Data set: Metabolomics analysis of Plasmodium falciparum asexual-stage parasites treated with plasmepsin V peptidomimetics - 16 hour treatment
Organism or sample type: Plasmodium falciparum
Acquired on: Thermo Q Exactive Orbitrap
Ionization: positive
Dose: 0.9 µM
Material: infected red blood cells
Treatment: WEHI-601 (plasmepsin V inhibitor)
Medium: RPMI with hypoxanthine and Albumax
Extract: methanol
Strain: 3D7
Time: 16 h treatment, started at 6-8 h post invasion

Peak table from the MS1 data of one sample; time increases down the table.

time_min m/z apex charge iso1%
27.71 142.122 2.5e5 - -
27.71 177.127 1.9e5 - -
27.71 498.341 1.9e5 - -
27.71 227.145 1.9e5 - -
27.71 360.180 1.8e5 - -
27.71 449.911 1.7e5 - -
27.71 447.915 1.5e5 - -
27.71 526.373 1.5e5 - -
27.71 290.186 1.5e5 - -
27.71 316.285 1.4e5 - -
27.71 273.184 1.4e5 - -
27.71 397.283 1.4e5 - -
27.71 212.164 1.3e5 - -
27.73 111.117 2.2e5 - -
27.73 205.086 1.9e5 - -
27.73 214.180 1.7e5 - -
27.73 253.191 1.6e5 - -
27.73 144.982 1.4e5 - -
27.73 172.169 8.7e4 - -
27.73 223.169 7.7e4 - -
27.73 156.102 6.9e4 - -
27.73 173.165 6.7e4 - -
27.73 308.279 6.7e4 - -
27.74 616.176 1.6e5 - -
27.74 224.164 1.2e5 - -
27.74 254.174 7.4e4 - -
27.76 331.001 2.6e5 - -
27.76 195.138 1.4e5 - -
27.78 526.880 2.4e5 - -
27.78 430.887 2.0e5 - -
27.78 191.179 1.2e5 - -
27.78 247.226 1.1e5 - -
27.79 566.426 2.2e5 - -
27.79 313.143 1.9e5 - -
27.79 213.177 1.1e5 - -
27.79 208.169 8.2e4 - -
27.81 383.216 2.9e5 - -
27.81 363.289 2.9e5 - -
27.81 129.127 2.6e5 - -
27.81 182.154 1.3e5 - -
27.81 253.179 1.2e5 - -
27.81 210.168 1.1e5 - -
27.81 288.252 9.3e4 - -
27.82 226.180 2.8e5 - -
27.82 394.312 2.0e5 - -
27.82 239.161 1.9e5 - -
27.82 194.154 1.8e5 - -
27.82 211.169 1.2e5 - -
27.84 171.149 3.0e5 - -
27.84 266.232 2.7e5 - -
27.84 177.054 2.4e5 - -
27.85 310.242 2.9e5 - -
27.85 191.164 2.3e5 - -
27.85 244.227 2.3e5 - -
27.85 129.102 2.0e5 - -
27.85 499.402 2.0e5 - -
27.85 318.899 1.9e5 - -
27.85 287.221 1.9e5 - -
27.85 357.282 1.1e5 - -
27.85 200.074 1.1e5 - -
27.87 215.175 3.1e5 - -
27.87 619.478 2.6e5 - -
27.87 121.072 2.1e5 - -
27.88 401.264 2.4e5 - -
27.88 308.279 1.3e5 - -
27.88 143.118 1.2e5 - -
27.90 262.164 3.0e5 - -
27.90 111.044 1.0e5 - -
27.91 473.378 1.6e5 - -
27.93 340.424 2.9e5 - -
27.94 97.684 1.5e5 - -
27.97 227.144 3.1e5 - -
28.04 453.089 1.8e5 - -
28.05 340.690 1.8e5 - -
28.07 100.109 2.0e5 - -
28.08 383.215 1.1e5 - -
28.19 143.118 2.9e5 - -
28.19 85.189 1.8e5 - -
28.19 310.242 1.5e5 - -
28.19 169.876 1.4e5 - -
28.20 475.828 1.4e5 - -
28.23 182.153 1.3e5 - -
28.30 461.855 3.1e5 - -
28.31 340.424 2.8e5 - -
28.33 222.113 8.2e4 - -
28.34 400.243 1.6e5 - -
28.36 340.815 1.9e5 - -
28.36 329.005 9.7e4 - -
28.36 217.180 6.8e4 - -
28.37 226.180 2.0e5 - -
28.37 218.154 1.6e5 - -
28.37 248.162 7.8e4 - -
28.37 163.133 7.2e4 - -
28.37 129.102 6.9e4 - -
28.42 393.311 1.2e5 - -
28.42 497.336 1.2e5 - -
28.42 616.176 9.0e4 - -
28.43 120.055 1.1e5 - -
28.43 383.216 7.7e4 - -
28.45 136.075 8.4e4 - -
28.45 150.091 6.8e4 - -
28.45 229.144 5.3e4 - -
28.47 158.096 8.2e4 - -
28.47 310.242 5.5e4 - -
28.47 435.331 4.5e4 - -
28.48 121.072 2.0e5 - -
28.48 216.133 7.7e4 - -
28.48 123.055 4.4e4 - -
28.48 168.123 3.6e4 - -
28.50 179.064 6.8e4 - -
28.50 175.123 5.9e4 - -
28.51 258.134 6.6e4 - -
28.51 112.050 5.2e4 - -
28.51 287.221 3.2e4 - -
28.53 165.066 1.3e5 - -
28.53 150.112 4.6e4 - -
28.53 559.856 4.0e4 - -
28.53 135.101 3.9e4 - -
28.53 185.042 3.6e4 - -
28.55 349.264 5.9e4 2 42
28.55 174.128 4.0e4 - -
28.55 195.112 3.7e4 - -
28.55 194.154 3.6e4 - -
28.58 340.315 3.5e4 - -
28.60 235.118 1.5e5 - -
28.60 122.081 1.5e5 - -
28.60 413.288 4.1e4 - -
28.60 180.102 3.2e4 - -
28.61 195.065 4.1e4 - -
28.61 136.062 4.0e4 - -
28.61 124.097 3.9e4 - -
28.61 205.086 3.3e4 - -
28.63 801.310 3.6e4 - -
28.63 123.055 3.4e4 - -
28.64 156.081 3.8e4 - -
28.66 979.765 4.5e4 - -
28.71 453.410 6.3e4 - -
28.71 132.102 4.1e4 - -
28.74 227.212 5.5e4 - -
28.74 340.293 3.5e4 - -
28.74 592.834 3.3e4 - -
28.78 148.039 3.9e4 - -
28.79 340.327 5.2e4 - -
28.79 227.130 4.3e4 - -
28.79 614.809 4.2e4 - -
28.79 530.829 4.0e4 - -
28.79 466.843 3.6e4 - -
28.91 927.283 3.5e4 - -
28.92 790.319 3.6e4 - -
28.94 130.966 9.1e4 - -
28.94 132.965 4.5e4 - -
28.94 422.890 3.2e4 - -
28.95 495.882 6.2e4 - -
28.95 118.086 5.1e4 - -
29.00 227.151 5.1e4 - -
29.00 948.765 3.7e4 - -
29.02 233.914 4.0e4 - -
29.04 340.293 4.2e4 - -
29.04 759.319 3.8e4 - -
29.05 227.138 4.9e4 - -
29.05 340.192 4.8e4 - -
29.05 464.333 4.1e4 - -
29.07 475.873 5.5e4 - -
29.07 528.855 3.7e4 - -
29.07 760.790 3.5e4 - -
29.10 413.288 4.0e4 - -
29.13 163.075 3.6e4 - -
29.13 103.955 3.5e4 - -
29.13 630.547 3.4e4 - -
29.13 1189.721 3.4e4 - -
29.15 435.854 4.1e4 - -
29.17 539.846 3.6e4 - -
29.18 453.892 3.5e4 - -
29.22 1083.758 4.0e4 - -
29.23 340.328 5.6e4 2 44
29.23 340.203 4.0e4 - -
29.23 453.449 3.8e4 - -
29.25 340.315 3.6e4 - -
29.25 979.765 3.5e4 - -
29.28 340.178 3.6e4 2 38
29.31 227.130 3.9e4 - -
29.33 780.801 3.9e4 - -
29.33 675.338 3.7e4 - -
29.40 1189.720 3.2e4 - -
29.41 230.139 3.5e4 - -
29.48 816.701 4.4e4 - -
29.48 497.855 3.8e4 - -
29.56 340.327 4.5e4 - -
29.56 706.339 4.4e4 - -
29.56 340.203 3.7e4 - -
29.61 1032.751 4.2e4 - -
29.61 527.883 3.4e4 - -
29.62 177.091 5.1e4 - -
29.62 592.833 3.5e4 - -
29.64 517.865 4.4e4 - -
29.64 969.274 3.3e4 - -
29.66 435.854 5.0e4 - -
29.67 225.196 7.7e4 - -
29.69 227.213 3.9e4 - -
29.71 801.812 4.5e4 - -
